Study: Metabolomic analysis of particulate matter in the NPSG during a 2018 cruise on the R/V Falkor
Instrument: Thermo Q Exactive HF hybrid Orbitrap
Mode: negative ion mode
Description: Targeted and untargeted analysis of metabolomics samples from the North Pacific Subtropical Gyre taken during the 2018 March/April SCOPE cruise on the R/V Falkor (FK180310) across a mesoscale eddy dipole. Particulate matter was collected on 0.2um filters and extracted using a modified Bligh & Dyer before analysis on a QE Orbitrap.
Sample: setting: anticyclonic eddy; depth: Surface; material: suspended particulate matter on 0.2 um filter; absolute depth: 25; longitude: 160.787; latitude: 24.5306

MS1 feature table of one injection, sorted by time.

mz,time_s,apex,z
101.023,1089,9.0e4,-
192.972,1090,2.2e5,-
143.070,1090,9.7e4,-
213.073,1090,8.3e4,-
157.015,1091,1.1e5,-
158.007,1091,1.1e5,-
243.124,1092,9.3e4,-
61.009,1095,1.6e5,-
87.019,1095,1.0e5,-
103.039,1095,8.4e4,-
166.054,1096,1.0e5,-
61.027,1097,2.3e5,-
89.023,1097,1.1e5,-
137.940,1097,1.1e5,-
187.097,1097,1.1e5,-
95.979,1098,1.5e5,-
227.297,1099,1.9e5,-
191.975,1099,1.9e5,-
129.091,1099,1.1e5,-
171.067,1099,5.3e5,-
150.030,1099,2.0e5,-
61.036,1100,2.2e5,-
80.011,1100,9.5e4,-
101.023,1101,1.4e5,-
118.040,1103,5.5e5,-
90.009,1103,5.2e5,-
111.019,1103,5.1e5,-
138.066,1103,4.9e5,-
99.019,1103,4.8e5,-
149.046,1103,4.7e5,-
189.078,1103,4.6e5,-
97.040,1103,4.6e5,-
137.035,1103,4.6e5,-
74.024,1103,4.5e5,-
69.008,1103,4.5e5,-
177.077,1103,4.1e5,-
147.067,1103,4.1e5,-
140.046,1103,3.8e5,-
186.078,1103,3.6e5,-
160.051,1103,3.5e5,-
116.024,1103,3.4e5,-
164.046,1103,3.4e5,-
119.024,1103,3.3e5,-
172.062,1103,3.2e5,-
152.046,1103,3.2e5,-
114.019,1103,3.2e5,-
94.029,1103,3.1e5,-
202.073,1103,3.1e5,-
187.062,1103,3.0e5,-
166.061,1103,3.0e5,-
94.004,1103,2.9e5,-
113.035,1103,2.8e5,-
216.089,1103,2.8e5,-
108.056,1103,2.6e5,-
135.055,1103,2.6e5,-
198.078,1103,2.5e5,-
144.056,1103,2.4e5,-
94.913,1103,2.4e5,-
138.030,1103,2.4e5,-
84.019,1103,2.4e5,-
188.057,1103,2.4e5,-
173.082,1103,2.2e5,-
146.071,1103,2.2e5,-
84.008,1103,2.1e5,-
117.019,1103,2.0e5,-
123.019,1103,1.9e5,-
203.093,1103,1.8e5,-
184.062,1103,1.8e5,-
201.077,1103,1.7e5,-
134.071,1103,1.6e5,-
228.089,1103,1.6e5,-
178.062,1103,1.6e5,-
110.024,1103,1.5e5,-
179.057,1103,1.4e5,-
164.082,1103,1.3e5,-
174.067,1103,1.2e5,-
204.089,1103,1.1e5,-
155.999,1104,9.8e4,-
61.009,1105,1.7e5,-
198.956,1105,8.7e4,-
227.300,1107,1.7e5,-
97.065,1107,1.0e5,-
157.015,1108,1.3e5,-
166.054,1108,1.1e5,-
101.023,1108,1.1e5,-
61.027,1109,2.7e5,-
85.028,1109,1.3e5,-
95.979,1109,1.2e5,-
60.982,1110,5.2e5,-
348.870,1110,1.2e5,-
227.297,1111,1.9e5,-
60.976,1111,1.3e5,-
107.037,1111,1.2e5,-
130.040,1112,5.5e5,-
159.067,1112,5.2e5,-
175.062,1112,5.1e5,-
107.043,1112,4.7e5,-
133.051,1112,4.7e5,-
162.066,1112,4.7e5,-
111.055,1112,4.0e5,-
173.046,1112,3.5e5,-
133.040,1112,3.1e5,-
161.046,1112,3.0e5,-
146.035,1112,3.0e5,-
150.030,1112,2.5e5,-
164.046,1112,2.5e5,-
202.073,1112,2.3e5,-
161.082,1112,2.2e5,-
191.057,1112,2.1e5,-
67.029,1112,2.0e5,-
120.019,1112,2.0e5,-
96.056,1112,1.9e5,-
134.071,1112,1.9e5,-
146.071,1112,1.8e5,-
193.072,1112,1.6e5,-
94.029,1112,1.6e5,-
191.093,1112,1.5e5,-
76.003,1112,1.5e5,-
123.019,1112,1.5e5,-
178.062,1112,1.3e5,-
158.046,1112,1.3e5,-
165.077,1112,1.1e5,-
243.124,1112,7.1e4,-
125.899,1113,1.2e5,-
96.911,1114,1.5e5,-
128.034,1115,1.2e5,-
346.872,1115,1.0e5,-
249.970,1115,9.8e4,-
148.961,1117,4.6e5,-
60.974,1117,1.9e5,-
89.023,1117,1.3e5,-
61.006,1121,1.1e5,-
210.078,1122,1.3e5,-
185.082,1122,1.2e5,-
94.004,1122,1.1e5,-
213.073,1122,9.0e4,-
159.067,1123,4.3e5,-
93.008,1123,3.4e5,-
202.073,1123,2.7e5,-
172.062,1123,2.5e5,-
89.013,1123,2.4e5,-
190.073,1123,2.0e5,-
174.067,1123,1.9e5,-
191.057,1123,1.7e5,-
60.975,1123,1.7e5,-
139.050,1123,1.5e5,-
191.093,1123,1.5e5,-
225.089,1123,1.4e5,-
215.092,1123,1.3e5,-
217.073,1123,1.0e5,-
129.091,1123,1.0e5,-
151.062,1123,9.7e4,-
61.027,1123,2.8e5,-
143.107,1123,2.0e5,-
61.005,1123,1.7e5,-
100.003,1124,1.2e5,-
228.089,1124,1.2e5,-
84.019,1124,1.1e5,-
348.870,1124,9.4e4,-
128.034,1124,7.7e4,-
176.046,1126,1.2e5,-
204.089,1126,8.6e4,-
84.027,1126,7.3e4,-
157.051,1127,5.1e5,-
97.040,1127,3.4e5,-
138.066,1127,3.0e5,-
69.008,1127,2.6e5,-
198.078,1127,1.8e5,-
76.987,1127,1.8e5,-
127.050,1127,1.5e5,-
134.071,1127,1.5e5,-
127.039,1127,1.3e5,-
151.050,1127,1.0e5,-
95.979,1127,9.7e4,-
132.019,1127,9.1e4,-
137.046,1127,9.0e4,-
107.024,1128,5.0e5,-
61.017,1128,4.5e5,-
160.051,1128,2.6e5,-
184.062,1128,1.8e5,-
178.062,1128,1.7e5,-
135.030,1128,1.5e5,-
108.056,1128,1.4e5,-
160.062,1128,1.4e5,-
94.913,1128,1.4e5,-
119.060,1128,1.2e5,-
203.057,1128,9.0e4,-
176.082,1128,8.1e4,-
162.030,1129,9.3e4,-
256.947,1130,1.5e5,-
183.067,1130,1.1e5,-
231.088,1130,8.4e4,-
90.009,1131,3.9e5,-
161.046,1131,2.5e5,-
135.055,1131,1.9e5,-
259.119,1131,1.2e5,-
177.041,1131,6.9e4,-
133.040,1132,2.2e5,-
175.062,1133,5.4e5,-
150.066,1133,5.4e5,-
107.043,1133,4.7e5,-
125.035,1133,4.3e5,-
124.051,1133,4.3e5,-
162.066,1133,3.8e5,-
119.024,1133,2.9e5,-
96.056,1133,2.4e5,-
179.057,1133,1.8e5,-
165.077,1133,1.7e5,-
94.029,1133,1.7e5,-
164.082,1133,1.5e5,-
98.035,1133,1.3e5,-
104.024,1133,1.3e5,-
200.057,1133,1.2e5,-
174.078,1133,8.9e4,-
219.088,1133,8.9e4,-
113.035,1134,1.6e5,-
61.009,1135,1.4e5,-
198.956,1135,7.9e4,-
60.870,1135,5.3e5,-
61.036,1135,1.9e5,-
120.019,1135,1.4e5,-
61.027,1136,2.1e5,-
166.054,1136,9.0e4,-
125.899,1137,1.5e5,-
85.028,1137,1.1e5,-
95.979,1137,8.2e4,-
227.301,1139,1.7e5,-
249.970,1139,1.1e5,-
142.962,1139,6.9e4,-
61.009,1140,1.5e5,-
84.008,1141,1.4e5,-
127.039,1141,1.2e5,-
346.872,1142,1.2e5,-
110.043,1143,1.7e5,-
60.978,1143,1.5e5,-
117.019,1143,1.2e5,-
60.956,1144,2.7e5,-
339.904,1145,1.8e5,-
165.077,1145,1.1e5,-
249.970,1145,9.9e4,-
142.040,1145,7.9e4,-
76.969,1146,2.1e5,-
112.039,1146,1.0e5,-
216.089,1147,2.2e5,-
89.013,1147,1.8e5,-
101.023,1147,1.5e5,-
228.089,1147,1.3e5,-
225.089,1147,1.3e5,-
179.057,1147,1.2e5,-
135.030,1147,1.1e5,-
105.959,1147,1.1e5,-
188.954,1147,1.0e5,-
156.056,1147,8.6e4,-
61.036,1148,2.2e5,-
61.027,1148,2.1e5,-
166.054,1148,8.8e4,-
219.088,1148,7.3e4,-
102.988,1148,2.1e5,-
87.019,1148,1.3e5,-
143.070,1148,1.0e5,-
277.130,1148,1.0e5,-
174.066,1149,1.2e5,-
98.035,1149,9.6e4,-
104.024,1149,9.4e4,-
133.059,1149,9.4e4,-
272.924,1150,1.4e5,-
67.029,1150,1.1e5,-
184.062,1151,1.4e5,-
178.062,1151,1.4e5,-
210.078,1151,7.9e4,-
60.869,1152,5.6e5,-
137.940,1152,1.5e5,-
191.093,1153,9.5e4,-
76.987,1153,8.3e4,-
174.974,1154,9.0e4,-
129.091,1154,8.6e4,-
60.980,1155,1.7e5,-
60.974,1156,1.6e5,-
61.017,1157,4.7e5,-
60.967,1157,3.0e5,-
135.019,1157,9.5e4,-
172.976,1158,2.6e5,-
191.975,1158,1.3e5,-
142.962,1158,1.2e5,-
95.979,1159,8.8e4,-
135.944,1160,2.6e5,-
94.029,1160,1.4e5,-
185.082,1160,1.0e5,-
108.038,1160,9.6e4,-
60.976,1161,1.3e5,-
84.008,1161,1.4e5,-
322.919,1161,1.3e5,-
178.062,1162,1.5e5,-
120.019,1162,1.2e5,-
100.039,1163,1.7e5,-
228.089,1163,9.8e4,-
60.974,1164,1.9e5,-
61.036,1164,1.9e5,-
215.092,1164,1.5e5,-
61.010,1164,1.4e5,-
101.034,1165,1.9e5,-
61.027,1165,1.9e5,-
60.967,1165,1.8e5,-
348.870,1166,1.1e5,-
141.965,1166,9.6e4,-
110.024,1166,9.2e4,-
96.910,1166,8.6e4,-
162.078,1167,7.1e4,-
72.008,1168,1.5e5,-
135.030,1168,1.2e5,-
159.067,1170,4.8e5,-
125.035,1170,3.4e5,-
123.019,1170,1.9e5,-
96.056,1170,1.8e5,-
94.004,1170,1.6e5,-
138.030,1170,1.5e5,-
85.028,1170,1.0e5,-
135.019,1170,9.9e4,-
171.138,1171,8.8e4,-
61.009,1172,1.6e5,-
94.029,1172,1.1e5,-
185.082,1172,1.1e5,-
116.933,1173,1.4e5,-
108.019,1173,4.3e5,-
113.035,1173,3.0e5,-
190.073,1173,1.5e5,-
179.057,1173,1.4e5,-
193.072,1173,1.1e5,-
188.954,1173,9.7e4,-
171.067,1174,5.2e5,-
249.970,1174,1.1e5,-
164.082,1174,1.0e5,-
174.974,1174,6.8e4,-
210.078,1175,1.3e5,-
96.911,1175,1.3e5,-
115.029,1175,8.7e4,-
259.119,1177,9.1e4,-
265.910,1179,1.1e5,-
72.008,1180,1.0e5,-
116.958,1180,8.9e4,-
143.070,1180,8.4e4,-
129.018,1180,6.9e4,-
127.050,1181,1.8e5,-
61.009,1181,1.5e5,-
239.923,1181,1.0e5,-
125.899,1181,9.8e4,-
94.029,1182,1.2e5,-
87.019,1182,1.2e5,-
112.039,1182,8.7e4,-
60.974,1183,1.7e5,-
213.073,1183,1.1e5,-
322.918,1183,9.5e4,-
171.138,1183,8.3e4,-
105.935,1183,7.7e4,-
121.028,1184,1.6e5,-
304.921,1184,1.1e5,-
61.017,1185,3.2e5,-
108.056,1185,1.3e5,-
95.979,1186,1.0e5,-
348.869,1186,8.6e4,-
60.957,1186,2.5e5,-
89.013,1186,1.9e5,-
116.933,1186,1.3e5,-
277.130,1186,1.2e5,-
108.019,1187,3.4e5,-
161.046,1187,2.8e5,-
129.091,1187,1.0e5,-
119.024,1188,3.7e5,-
133.040,1188,3.1e5,-
193.073,1188,1.9e5,-
174.067,1188,1.7e5,-
165.077,1188,1.6e5,-
119.060,1188,1.3e5,-
108.038,1188,1.2e5,-
228.089,1188,1.2e5,-
190.062,1188,1.1e5,-
176.046,1188,1.1e5,-
158.035,1188,8.0e4,-
60.870,1189,5.2e5,-
94.963,1189,9.6e4,-
92.032,1189,9.3e4,-
289.130,1189,8.6e4,-
111.055,1190,2.9e5,-
128.034,1190,7.2e4,-
178.061,1191,1.8e5,-
203.057,1191,1.4e5,-
135.019,1191,1.3e5,-
210.078,1191,1.1e5,-
230.105,1191,1.0e5,-
312.902,1193,1.4e5,-
213.073,1194,1.1e5,-
80.916,1195,2.1e5,-
60.981,1195,1.9e5,-
61.004,1195,1.3e5,-
174.974,1195,8.0e4,-
160.062,1196,1.3e5,-
127.039,1196,1.2e5,-
94.913,1197,1.6e5,-
96.911,1197,1.6e5,-
100.003,1197,8.1e4,-
